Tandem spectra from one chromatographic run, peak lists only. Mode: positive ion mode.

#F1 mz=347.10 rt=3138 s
108.0444(999)
120.0234(65)
240.0658(126)
240.0855(52)
249.8722(98)
254.0448(400)
265.8684(331)
267.8434(67)
267.8665(755)
267.9363(133)
268.8506(107)
283.7167(70)
319.0348(164)
320.0209(54)
320.0553(93)
329.0556(160)
338.2439(363)
338.7355(128)

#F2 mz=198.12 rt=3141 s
54.9209(30)
111.0917(286)
120.0234(106)
136.0055(52)
145.1882(30)
154.1339(471)
169.9301(999)
170.9142(163)
177.9352(77)
180.1496(290)
180.9350(95)
187.9407(37)
193.9301(190)
195.9457(211)

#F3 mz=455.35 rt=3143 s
209.1649(237)
210.1490(48)
210.1682(226)
211.1521(56)
226.1914(75)
227.1948(67)
336.2283(76)
337.2316(195)
338.2345(47)
418.3258(66)
427.0927(33)
436.3365(999)
437.3393(539)

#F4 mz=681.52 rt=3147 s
209.1653(52)
326.2808(32)
327.2843(32)
336.2287(81)
337.2320(70)
435.3339(119)
436.3373(218)
437.3204(36)
452.3603(37)
453.3642(70)
454.3473(42)
553.4533(35)
563.4009(56)
644.4955(68)
662.5058(999)
663.5095(272)
681.5193(409)

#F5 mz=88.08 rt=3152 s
50.9601(34)
67.0227(30)
70.0651(999)
71.0491(176)

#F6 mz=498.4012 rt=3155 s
216.1235(110)
291.1949(80)
298.0431(50)
391.7451(999)
404.0820(45)
405.0811(86)
409.0271(34)
432.7860(37)
453.3459(263)
470.0422(70)
480.0764(36)
480.0894(31)
480.1292(984)
480.9858(63)
481.1066(153)

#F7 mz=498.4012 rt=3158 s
203.2417(42)
216.1233(176)
291.1933(98)
298.2020(43)
328.6782(47)
337.2123(81)
382.2332(63)
391.7436(999)
392.2453(446)
392.7481(91)
432.7813(47)
471.0497(49)
474.1234(52)
480.7849(47)
480.9875(61)
481.1088(134)
481.1242(133)
481.3030(233)

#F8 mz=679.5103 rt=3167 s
209.1658(79)
210.1497(41)
226.1923(36)
326.2815(92)
336.2295(156)
337.2137(42)
435.3348(294)
436.3189(96)
452.3615(189)
453.3448(81)
552.4503(39)
562.3979(113)
569.4771(52)
643.4936(106)
661.5038(999)
662.5071(402)
663.5112(52)
679.5135(735)

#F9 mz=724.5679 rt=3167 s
505.1040(162)
506.1068(350)
523.1140(419)
524.1174(999)
616.1722(115)
706.1965(49)

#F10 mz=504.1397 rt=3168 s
266.0442(32)
334.7280(36)
395.0673(60)
411.0612(43)
411.0979(101)
458.1350(109)
459.1386(999)
459.2803(59)
476.1205(31)
485.0771(101)
485.1261(35)
486.1079(122)

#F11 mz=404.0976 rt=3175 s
120.0237(32)
338.2161(40)
339.2190(110)
340.2216(52)
358.0558(46)
359.0592(305)
369.2391(52)
370.2417(99)
371.2444(999)
372.2473(224)
385.0823(63)
385.2604(60)
386.0848(82)

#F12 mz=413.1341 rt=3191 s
120.0237(32)
175.0027(37)
305.1170(37)
306.0766(46)
324.0835(31)
341.0922(34)
342.0959(39)
368.0764(131)
369.0800(999)
378.1174(112)
385.0814(32)
386.0826(41)
395.0665(404)
396.0694(603)
396.1273(856)
397.0722(58)

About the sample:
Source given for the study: environmental samples
Acquired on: LTQ Orbitrap Velos Pro
Time: day 28
Setting: Laurel stream
Treatment: DBNPA biocide
Health: hydraulic fracturing impacted
Microcosm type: biotic
Material: stream water
Title: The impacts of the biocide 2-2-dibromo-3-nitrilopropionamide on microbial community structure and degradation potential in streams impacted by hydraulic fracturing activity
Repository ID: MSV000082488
